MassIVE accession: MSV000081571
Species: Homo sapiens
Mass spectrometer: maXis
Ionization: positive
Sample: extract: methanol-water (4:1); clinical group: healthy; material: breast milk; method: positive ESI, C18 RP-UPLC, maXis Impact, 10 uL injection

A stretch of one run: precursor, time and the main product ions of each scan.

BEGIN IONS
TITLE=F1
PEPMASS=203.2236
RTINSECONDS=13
185.0279 50
175.0448 58
173.0289 100
167.0184 42
163.0455 69
161.0302 76
157.0342 72
155.0183 96
149.0290 67
145.0321 65
143.0179 57
137.0302 51
133.0343 31
131.0185 89
127.0264 45
119.0186 48
113.0067 70
97.0275 96
END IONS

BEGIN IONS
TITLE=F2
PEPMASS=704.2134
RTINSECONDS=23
366.1100 5
365.1055 100
363.0976 2
362.0972 22
353.0919 4
325.1123 4
272.0652 2
204.0867 5
163.0598 11
145.0502 3
END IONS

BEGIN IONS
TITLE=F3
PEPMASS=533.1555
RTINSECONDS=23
381.0725 5
363.0993 6
362.0964 100
354.0927 4
353.0919 38
344.0860 11
332.0895 4
321.0484 13
281.0713 19
279.0406 13
272.0657 41
263.0612 26
261.0298 8
251.0587 6
209.0511 5
200.0434 24
191.0386 43
182.0338 21
END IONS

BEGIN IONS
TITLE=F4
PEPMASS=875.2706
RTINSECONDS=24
534.1602 2
533.6533 5
533.1545 11
363.0989 9
362.0971 100
353.0912 5
END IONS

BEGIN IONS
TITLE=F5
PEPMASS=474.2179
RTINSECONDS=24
302.0074 8
275.0679 6
272.0663 8
262.0258 6
261.0263 9
222.0199 8
182.0291 15
178.0446 7
145.0502 7
134.0682 5
133.1027 10
133.0802 6
133.0588 13
132.1026 100
132.0694 23
116.0354 5
87.0976 6
86.0947 26
END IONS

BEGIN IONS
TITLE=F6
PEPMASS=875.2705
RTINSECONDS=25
534.1572 3
533.6560 5
533.1543 16
363.0999 9
362.0974 100
353.0928 4
281.0696 2
END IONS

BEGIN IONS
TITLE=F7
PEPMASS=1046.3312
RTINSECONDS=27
534.1591 6
533.6594 15
533.1548 49
366.1371 6
365.1070 22
364.0964 2
363.0989 10
362.0974 100
360.1512 2
343.1243 5
325.1138 9
204.0860 4
163.0593 4
END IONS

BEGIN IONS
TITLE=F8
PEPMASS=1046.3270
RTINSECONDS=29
704.7100 2
534.6591 2
534.1547 7
533.6562 21
533.1552 35
366.1401 6
365.1066 22
364.0946 2
363.1026 7
362.0979 100
360.1503 2
343.1242 6
325.1143 7
204.0854 2
163.0608 5
END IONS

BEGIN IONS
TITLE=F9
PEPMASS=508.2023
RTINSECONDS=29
365.1084 4
288.9955 2
262.0415 2
170.0913 2
168.0633 2
167.0873 11
166.1160 4
166.0858 72
149.0585 9
145.0480 3
138.0532 4
132.0491 2
131.0482 2
121.0807 8
120.1128 3
120.0803 100
91.0361 2
END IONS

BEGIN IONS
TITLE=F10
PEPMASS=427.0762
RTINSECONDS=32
281.0679 15
280.0594 9
279.0405 100
262.0323 10
261.0270 45
219.0210 29
204.0739 9
201.0087 18
194.9969 15
189.0061 26
185.0119 16
179.0227 10
177.0059 14
170.9955 15
167.0281 8
165.0094 12
161.0199 12
98.0338 9
END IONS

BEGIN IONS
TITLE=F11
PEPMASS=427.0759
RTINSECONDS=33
321.0449 14
297.0439 14
280.0408 8
279.0392 100
263.0403 7
262.0367 10
261.0277 47
255.0396 8
219.0168 16
195.0123 12
189.0088 11
186.0834 7
177.0053 13
170.9958 20
168.0870 8
161.0116 17
116.9883 11
98.9766 9
END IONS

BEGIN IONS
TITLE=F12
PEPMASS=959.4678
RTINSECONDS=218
888.1494 5
874.7161 4
858.9051 8
858.6647 4
787.8831 4
775.0230 4
763.3536 4
712.8832 4
680.3171 4
386.2511 5
385.2430 8
288.1863 5
287.1777 17
286.1766 100
284.1651 5
211.1444 28
189.1292 6
183.1507 28
END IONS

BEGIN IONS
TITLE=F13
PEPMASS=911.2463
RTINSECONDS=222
889.4025 6
807.7797 7
660.7351 5
550.3661 7
529.2852 7
419.9480 5
385.2497 12
332.2007 5
287.1761 20
286.1757 100
261.1588 7
233.1632 22
223.1270 5
211.1424 26
189.1197 7
187.1455 6
183.1480 41
120.0805 22
END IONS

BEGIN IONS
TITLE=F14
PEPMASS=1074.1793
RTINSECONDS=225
1028.9319 6
979.4661 13
970.4553 8
959.4537 9
902.3944 9
869.0392 6
789.2592 7
658.7807 6
556.2642 6
401.2378 6
367.1169 10
332.1923 7
298.1009 6
287.1786 24
286.1769 100
211.1728 7
211.1442 28
171.0742 6
END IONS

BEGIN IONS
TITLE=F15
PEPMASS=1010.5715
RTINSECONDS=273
933.5159 36
862.4817 35
792.4979 27
729.4022 33
572.3268 91
509.3089 57
426.2298 49
396.2217 60
325.1873 100
282.1840 49
280.1651 59
252.1095 28
230.1128 35
211.1410 34
205.1181 56
197.1297 47
183.1467 29
169.1315 59
END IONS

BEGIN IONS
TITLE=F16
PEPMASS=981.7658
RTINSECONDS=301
946.5302 13
862.4783 19
697.3682 14
624.3755 17
511.2901 14
507.2262 19
436.2543 16
354.1758 24
323.1728 29
309.1551 23
226.1526 23
226.1187 100
211.1442 57
198.1229 23
197.1278 17
183.1491 43
129.1010 25
110.0688 16
END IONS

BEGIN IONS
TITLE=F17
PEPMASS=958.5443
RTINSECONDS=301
729.4098 16
716.3544 23
698.3439 15
624.3697 17
500.2799 18
453.2423 18
436.2545 22
354.1720 18
340.1626 19
323.1701 20
226.1516 19
226.1169 100
217.1350 16
211.1433 38
198.1222 20
183.1488 50
136.0749 21
115.0854 24
END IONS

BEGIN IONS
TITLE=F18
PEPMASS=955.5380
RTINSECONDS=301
354.1789 27
339.2025 32
323.1768 37
309.1536 24
268.1694 24
261.1218 25
227.0995 27
226.1555 35
226.1187 100
217.1344 35
211.1441 84
198.1210 29
183.1458 45
169.1327 27
136.0761 33
129.0997 27
115.0845 27
110.0725 24
END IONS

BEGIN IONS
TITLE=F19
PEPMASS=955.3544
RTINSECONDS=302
578.2924 18
454.2477 19
453.2522 16
436.2539 25
410.2383 17
340.1591 20
327.1654 22
323.1681 21
268.1666 29
227.1212 30
226.1558 17
226.1185 100
211.1433 29
198.1216 44
197.1297 17
183.1489 46
169.0977 18
115.0851 23
END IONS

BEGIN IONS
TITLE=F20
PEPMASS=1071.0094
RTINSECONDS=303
1059.6136 24
753.4420 18
697.3667 22
640.8798 26
640.3767 48
624.3680 33
598.3036 33
511.2858 32
484.7877 22
470.2420 18
436.2548 44
354.1774 29
327.1682 22
323.1702 43
309.1548 21
226.1178 100
211.1442 45
183.1483 44
END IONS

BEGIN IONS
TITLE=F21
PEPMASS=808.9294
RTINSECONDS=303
507.2290 17
410.2406 15
379.1747 19
365.2029 19
354.1805 20
339.2049 18
325.1889 20
282.1822 18
245.1304 21
226.1536 16
226.1171 100
217.1315 19
211.1434 44
198.1243 19
183.1491 46
129.1019 33
120.0788 29
115.0860 25
END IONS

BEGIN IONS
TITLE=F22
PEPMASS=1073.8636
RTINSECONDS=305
946.5344 15
640.8790 21
640.3771 34
624.3699 27
598.3114 18
511.2890 24
507.2213 21
453.2451 15
452.2850 15
436.2557 33
354.1737 28
327.1640 17
323.1732 30
309.1551 16
226.1188 100
211.1432 40
198.1243 19
183.1498 48
END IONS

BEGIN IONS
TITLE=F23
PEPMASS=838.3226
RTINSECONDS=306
625.3881 17
598.3022 22
578.3112 19
323.1775 17
318.1522 22
309.1599 27
294.1741 17
268.1660 26
227.1178 18
226.1506 22
226.1195 100
217.1334 28
211.1414 31
198.1241 38
183.1491 69
169.1330 31
136.0770 18
110.0689 39
END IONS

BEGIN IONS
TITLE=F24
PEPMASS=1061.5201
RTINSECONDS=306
862.4755 22
624.3691 22
578.3041 19
552.3174 18
533.3104 25
511.2838 18
473.2408 25
470.2457 18
440.2499 27
436.2552 31
354.1717 18
323.1697 45
268.1631 23
226.1175 100
211.1452 20
205.1155 17
183.1506 33
115.0887 20
END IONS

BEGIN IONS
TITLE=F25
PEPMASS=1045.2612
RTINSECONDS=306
625.3762 15
598.3007 16
470.2389 16
448.2272 16
436.2548 26
354.1754 22
326.1862 15
323.1714 23
261.1250 17
226.1526 16
226.1204 100
211.1440 48
198.1235 16
197.1298 17
183.1482 38
169.1331 19
129.1019 18
110.0694 15
END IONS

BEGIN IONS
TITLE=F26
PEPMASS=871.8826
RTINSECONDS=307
624.3759 22
493.2720 14
453.2487 15
436.2455 17
410.2379 15
354.1884 14
340.1831 20
324.2287 19
233.1325 16
227.1042 15
226.1530 17
226.1190 100
217.1334 17
211.1460 32
198.1211 32
183.1482 53
136.0763 26
115.0877 17
END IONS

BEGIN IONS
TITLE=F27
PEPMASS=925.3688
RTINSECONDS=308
625.3839 14
624.3675 22
453.2458 21
354.1793 18
325.1832 19
323.1730 21
282.1834 14
229.1233 14
226.1587 14
226.1193 100
217.1350 15
211.1430 38
198.1260 17
183.1487 49
169.1317 21
120.0795 14
110.0714 15
101.0699 17
END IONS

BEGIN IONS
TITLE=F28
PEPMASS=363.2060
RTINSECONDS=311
363.2050 4
257.0690 2
255.1133 9
242.0980 2
239.1021 2
238.1009 6
237.1004 100
220.0933 3
219.1946 2
219.0908 18
201.0796 17
183.0666 8
END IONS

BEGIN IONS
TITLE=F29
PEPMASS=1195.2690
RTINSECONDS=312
1144.6533 28
1143.6515 33
1060.6134 30
1059.6179 37
598.3016 33
507.2237 27
470.2390 29
436.2548 60
399.2245 69
381.2115 92
371.2306 36
339.1988 29
327.1679 26
286.1404 87
268.1291 61
226.1190 100
211.1440 46
183.1496 47
END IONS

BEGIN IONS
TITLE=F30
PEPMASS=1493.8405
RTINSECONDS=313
1293.0380 23
1059.6083 35
862.4679 27
624.3663 30
511.2846 53
507.2298 24
440.2519 30
436.2560 92
399.2261 47
382.2151 24
381.2159 48
371.2234 25
323.1705 33
286.1396 42
268.1288 54
227.1213 25
226.1553 31
226.1172 100
END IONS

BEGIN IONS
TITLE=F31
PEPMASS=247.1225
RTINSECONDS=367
247.1204 100
241.8685 4
235.0952 4
233.1234 3
231.1241 5
230.1186 5
229.1136 20
211.1038 23
203.0570 4
199.1031 4
195.1230 6
183.0669 3
172.9497 3
169.0553 4
165.0101 4
124.0842 5
END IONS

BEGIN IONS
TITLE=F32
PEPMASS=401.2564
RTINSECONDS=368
367.2740 2
283.1443 14
266.1370 7
265.1325 100
249.1562 9
248.1249 7
247.1214 47
247.0909 2
229.1116 22
212.0972 2
211.1017 10
END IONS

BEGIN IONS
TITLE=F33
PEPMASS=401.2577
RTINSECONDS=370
309.1687 4
283.1439 13
270.1355 5
266.1386 10
265.1324 100
249.1594 6
249.1273 5
248.1298 5
247.9365 3
247.1215 72
229.1107 24
229.0708 4
211.1027 16
177.9181 4
157.0676 3
131.9775 3
112.9875 3
110.0496 3
END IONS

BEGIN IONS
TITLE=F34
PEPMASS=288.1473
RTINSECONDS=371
284.1427 5
283.1410 29
277.1031 6
266.1313 6
265.1772 6
265.1331 100
247.1557 5
247.1189 62
229.1087 32
211.1005 19
179.0524 8
149.0139 6
147.9561 5
147.0013 5
135.0848 6
131.0839 6
130.9757 6
91.0530 7
END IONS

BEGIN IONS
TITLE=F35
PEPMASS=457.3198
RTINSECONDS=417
311.1743 5
294.1672 7
293.1632 41
277.1857 5
276.1567 15
275.1528 100
257.1422 22
240.1339 2
239.1316 13
END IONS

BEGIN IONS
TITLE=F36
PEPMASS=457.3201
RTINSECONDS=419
311.1738 3
294.1681 4
293.1631 43
277.1859 7
276.1567 12
275.1533 100
257.1431 19
240.1335 3
239.1309 16
END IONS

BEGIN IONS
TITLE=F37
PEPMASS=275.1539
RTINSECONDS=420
275.1531 100
261.1372 2
259.1388 2
258.1447 3
257.1413 27
251.1250 2
240.1345 2
239.1312 26
233.1028 4
223.1556 2
179.0585 2
168.0114 2
153.0481 2
149.0223 2
129.0107 4
123.1027 2
114.0341 2
99.9838 2
END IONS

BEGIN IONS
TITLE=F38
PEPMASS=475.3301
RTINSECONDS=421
439.2963 2
425.1571 3
371.0125 2
336.9926 2
311.1758 6
297.1571 2
294.1658 7
293.1636 48
277.1497 4
276.1531 17
275.1537 100
257.1446 20
239.1325 14
174.9494 2
121.0058 3
END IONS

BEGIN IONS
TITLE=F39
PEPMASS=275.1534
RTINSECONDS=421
275.1537 100
271.0991 1
268.0554 2
259.1450 2
258.1465 3
257.1428 23
240.1337 4
239.1336 17
234.1153 1
233.1051 2
218.1485 2
206.0759 1
205.0889 1
190.9634 2
157.0173 2
155.9665 1
147.0520 2
110.9777 3
END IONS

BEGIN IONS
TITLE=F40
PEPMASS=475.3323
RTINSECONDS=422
457.3217 3
311.1691 4
309.1314 2
297.0503 2
294.1699 3
293.1639 43
277.1626 3
276.1531 9
275.3430 2
275.1540 100
257.1426 27
247.2114 2
240.1366 3
239.1317 18
174.9660 2
163.0755 2
157.0276 2
END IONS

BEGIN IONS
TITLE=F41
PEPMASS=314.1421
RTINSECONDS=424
309.1327 8
294.1649 7
293.1638 32
278.1505 4
276.1563 14
275.1510 100
271.0972 6
269.0775 6
257.1441 24
253.0810 6
240.1335 7
239.1289 17
164.9828 6
152.9823 8
149.0605 8
119.0874 10
97.0282 6
93.0694 4
END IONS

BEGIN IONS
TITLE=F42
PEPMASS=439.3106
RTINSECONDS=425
381.1609 5
311.1723 12
303.1905 10
294.2196 4
293.1630 50
284.0730 5
282.9020 4
277.1500 5
276.1566 10
275.1536 100
260.9885 4
257.1419 36
239.1319 35
188.9561 5
183.1364 4
181.0544 6
161.0199 4
123.1191 5
END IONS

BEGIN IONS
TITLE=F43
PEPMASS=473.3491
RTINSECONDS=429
377.2212 23
360.2109 8
359.2100 24
322.7263 10
322.2258 17
321.1986 20
304.1891 10
303.1848 75
285.1702 20
267.1725 5
223.0481 100
217.1284 51
211.2054 10
167.0232 27
149.0102 15
131.0027 15
112.0290 35
109.1024 4
END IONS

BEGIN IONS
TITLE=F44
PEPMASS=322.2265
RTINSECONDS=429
304.1859 23
303.1858 100
285.1773 27
267.1598 10
225.0473 10
224.0524 8
223.0527 28
185.0321 9
167.0235 21
153.0623 5
153.0101 7
149.0125 38
131.0013 22
112.9899 12
112.0276 20
93.0723 6
90.0119 5
83.0491 5
END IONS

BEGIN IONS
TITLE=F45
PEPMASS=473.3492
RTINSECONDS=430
377.2189 17
359.2109 66
322.2273 29
321.1941 11
304.1891 17
303.1853 100
289.1649 11
285.1740 32
268.1648 11
267.1614 16
223.0498 91
217.1263 36
189.1097 9
167.0218 30
149.0117 26
130.9994 11
121.0315 11
112.0271 45
END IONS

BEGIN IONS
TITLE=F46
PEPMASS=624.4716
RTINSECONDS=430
622.0284 100
558.0176 3
540.0072 13
477.9895 4
455.9928 2
393.9713 3
326.2408 2
325.2346 27
322.2258 4
217.1266 3
END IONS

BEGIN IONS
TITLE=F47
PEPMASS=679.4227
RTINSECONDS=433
587.4155 7
569.4056 18
552.3959 7
551.3967 9
395.1842 5
377.2220 11
376.2542 8
375.2516 42
360.2150 13
359.2104 36
342.2020 6
341.1990 19
325.2350 6
321.1931 21
304.1888 17
303.1852 100
285.1737 27
267.1631 15
END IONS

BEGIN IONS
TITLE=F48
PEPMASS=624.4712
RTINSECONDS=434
622.0292 91
558.0156 3
540.0060 14
477.9895 5
455.9879 3
415.9771 3
393.9715 3
377.2217 3
359.2112 4
326.2375 7
325.2355 100
323.2289 3
322.7274 9
322.2267 22
226.1320 3
223.0502 6
217.1279 14
112.0288 3
END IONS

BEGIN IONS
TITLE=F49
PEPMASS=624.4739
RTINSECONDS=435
622.0286 100
558.0163 4
541.0068 3
540.0052 14
477.9886 5
475.9918 3
455.9857 3
393.9724 3
326.2375 4
325.2349 48
322.7318 3
322.2245 7
303.1828 2
223.0483 2
217.1289 4
END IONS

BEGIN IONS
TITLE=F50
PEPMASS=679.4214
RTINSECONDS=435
570.3987 6
569.4083 27
551.3950 10
433.2450 6
377.2173 9
377.1722 7
376.2574 13
375.2513 56
359.2112 45
341.2003 24
321.1942 30
305.1869 6
304.1833 13
303.1851 100
286.1754 5
285.1732 24
267.1675 17
167.0178 5
END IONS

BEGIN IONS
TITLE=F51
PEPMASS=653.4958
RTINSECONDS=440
622.0385 4
353.2584 5
352.2528 22
351.2515 86
335.2375 3
329.1960 2
326.2393 9
325.2347 100
321.3329 2
311.1919 2
246.1061 2
210.1177 4
194.1148 6
184.0741 3
121.1082 2
END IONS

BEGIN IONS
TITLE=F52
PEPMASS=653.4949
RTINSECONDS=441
617.8975 4
505.0457 4
448.2233 5
389.9115 4
352.2553 14
351.2516 77
347.6810 4
341.3094 4
329.2666 4
329.2027 4
326.2402 28
325.2339 100
316.1633 4
315.1686 6
261.0457 3
217.1304 5
184.0714 6
150.0880 7
END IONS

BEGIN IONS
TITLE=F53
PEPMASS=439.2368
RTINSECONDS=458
399.2044 3
357.2301 4
356.2204 8
355.2145 31
338.2069 26
337.2063 100
320.1967 6
319.1965 37
278.0656 4
267.1041 3
265.8336 3
251.1307 4
206.1186 4
162.9665 3
156.9913 4
149.0221 5
115.9818 4
96.9948 4
END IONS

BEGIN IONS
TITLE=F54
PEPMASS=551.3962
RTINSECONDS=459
393.2348 8
374.7578 31
374.2586 81
355.2155 23
338.2034 17
337.2806 18
337.2038 100
319.1964 36
263.2391 16
243.1421 35
206.1209 15
198.1213 8
197.1170 35
189.1664 8
167.0242 17
149.0125 28
131.0003 26
119.0986 8
END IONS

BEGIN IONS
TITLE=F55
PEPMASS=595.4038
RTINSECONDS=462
358.2062 3
336.1921 18
335.1897 100
319.1844 4
318.1812 20
317.1799 85
301.2036 3
END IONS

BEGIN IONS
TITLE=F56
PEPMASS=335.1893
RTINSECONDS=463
335.1923 100
331.1382 21
330.1220 11
318.1806 17
317.1802 75
201.0074 11
191.0065 15
189.0061 19
185.0063 10
182.9943 11
174.9910 16
171.0194 10
153.9917 14
150.9895 10
146.9992 11
142.9800 11
140.9843 15
118.9810 10
END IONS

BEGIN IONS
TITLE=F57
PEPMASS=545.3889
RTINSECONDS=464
377.1867 2
353.2010 5
337.1985 4
336.2523 2
336.1903 13
335.1904 100
318.1826 18
317.1802 81
297.9475 2
197.0973 2
161.0294 2
160.1291 2
97.0767 3
97.0280 2
END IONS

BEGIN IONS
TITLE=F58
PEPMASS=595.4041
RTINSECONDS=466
353.2040 6
337.1969 3
336.1922 23
335.1896 100
319.2109 2
318.1837 11
317.1797 67
183.0972 3
END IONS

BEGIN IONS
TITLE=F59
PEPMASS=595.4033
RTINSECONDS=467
354.2033 3
353.1989 3
337.1964 3
336.1916 21
335.1892 100
318.1837 17
317.1779 71
301.2000 6
277.1491 2
END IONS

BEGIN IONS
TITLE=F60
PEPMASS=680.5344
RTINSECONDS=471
387.2421 3
354.2693 8
353.2665 100
351.2610 3
350.7597 11
350.2577 25
231.1433 21
223.0491 5
112.0278 5
END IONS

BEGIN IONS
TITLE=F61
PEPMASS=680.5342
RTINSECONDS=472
387.2407 3
354.2699 8
353.2667 100
351.2601 2
350.7593 8
350.2579 20
231.1436 16
223.0490 5
112.0274 4
END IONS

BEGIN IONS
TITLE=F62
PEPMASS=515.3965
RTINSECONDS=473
405.2587 28
387.2415 31
351.2672 15
350.7587 16
350.2549 60
349.2247 17
332.2256 19
331.2167 55
313.2090 22
239.2367 13
231.1413 67
225.0538 11
224.0511 10
223.0496 100
167.0217 31
149.0128 22
131.0005 18
112.0288 37
END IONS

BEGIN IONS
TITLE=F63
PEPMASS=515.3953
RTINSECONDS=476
405.2414 20
388.2497 11
387.2464 51
350.7584 35
350.2575 39
349.2297 22
332.2157 11
331.2150 43
295.1927 23
232.1416 9
231.1448 49
223.0496 100
167.0213 11
149.0121 15
130.9990 29
121.0353 9
112.0263 69
99.0217 10
END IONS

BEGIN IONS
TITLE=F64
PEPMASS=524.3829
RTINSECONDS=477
479.2479 28
461.2405 23
423.2225 14
407.2119 25
406.2140 19
405.2146 100
403.2173 35
387.2009 26
329.1816 13
314.2773 13
313.2739 45
243.0167 18
241.0200 86
239.0179 17
208.9956 34
191.0300 15
164.9842 24
109.1031 15
END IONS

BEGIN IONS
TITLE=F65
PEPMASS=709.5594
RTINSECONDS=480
381.2899 3
380.2845 19
379.2823 100
354.2690 16
353.2663 89
END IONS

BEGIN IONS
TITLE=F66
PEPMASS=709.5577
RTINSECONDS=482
381.2868 4
380.2858 11
379.2830 81
377.2638 3
355.2725 2
354.2708 22
353.2668 100
343.1952 4
END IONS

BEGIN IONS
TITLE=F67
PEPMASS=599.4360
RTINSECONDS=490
356.2202 3
355.2182 16
339.2329 2
338.2086 21
337.2065 100
321.2262 5
320.1989 7
319.1956 25
END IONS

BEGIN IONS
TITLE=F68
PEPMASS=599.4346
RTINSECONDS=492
357.2689 3
356.2198 5
355.2147 26
339.2126 5
338.2112 24
337.2054 100
320.1928 6
319.1942 24
END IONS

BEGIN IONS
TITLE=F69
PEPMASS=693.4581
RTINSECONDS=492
356.1927 10
355.1942 18
354.2017 9
340.1755 10
339.1614 39
338.1681 13
337.1676 100
337.1047 8
335.1595 15
267.0963 9
241.0697 10
239.0594 13
229.0366 11
225.0414 9
203.0231 11
189.0052 14
185.0130 10
174.9942 10
END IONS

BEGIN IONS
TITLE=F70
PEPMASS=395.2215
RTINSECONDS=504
213.0428 18
203.0209 40
201.0463 23
199.0305 17
190.9984 16
189.0058 100
187.0269 19
185.0134 24
181.0509 29
177.0038 27
176.9859 26
174.9915 58
173.0103 30
170.9983 23
148.9630 30
145.0155 17
143.0013 15
116.9792 23
END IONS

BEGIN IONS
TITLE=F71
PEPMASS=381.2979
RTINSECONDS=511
337.1699 14
203.0205 43
199.0287 34
195.0682 27
190.9998 16
189.0055 69
185.0108 100
181.0548 17
176.9850 16
174.9891 50
170.9936 45
161.0112 16
157.0146 14
153.0229 23
149.0102 17
145.0182 22
143.0005 28
130.9995 25
END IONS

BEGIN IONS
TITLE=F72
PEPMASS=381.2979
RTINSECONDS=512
213.0415 20
203.0189 40
199.0255 35
195.0678 19
191.0020 28
189.0054 100
185.0104 64
181.0509 24
174.9905 70
171.0323 21
170.9973 39
169.0171 24
167.0377 22
156.9815 19
153.0217 27
149.0144 21
142.9982 24
131.0013 34
END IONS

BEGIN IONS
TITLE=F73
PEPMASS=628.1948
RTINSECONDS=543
373.0850 13
371.1059 11
361.0285 12
359.0262 22
357.0657 13
356.0735 36
355.0691 100
341.0173 11
303.0219 17
300.0607 16
299.0682 54
286.0119 11
285.0097 38
281.0509 14
266.9972 11
225.0397 32
224.0662 22
223.0640 49
END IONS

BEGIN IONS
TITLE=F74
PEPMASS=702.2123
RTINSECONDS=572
429.0910 16
373.0830 13
371.1017 19
361.0284 11
360.0272 11
359.0305 43
357.0711 19
356.0730 21
355.0701 100
303.0192 11
300.0652 13
299.0599 59
285.0117 27
281.0525 15
266.9995 12
225.0468 15
223.0641 31
184.0737 40
END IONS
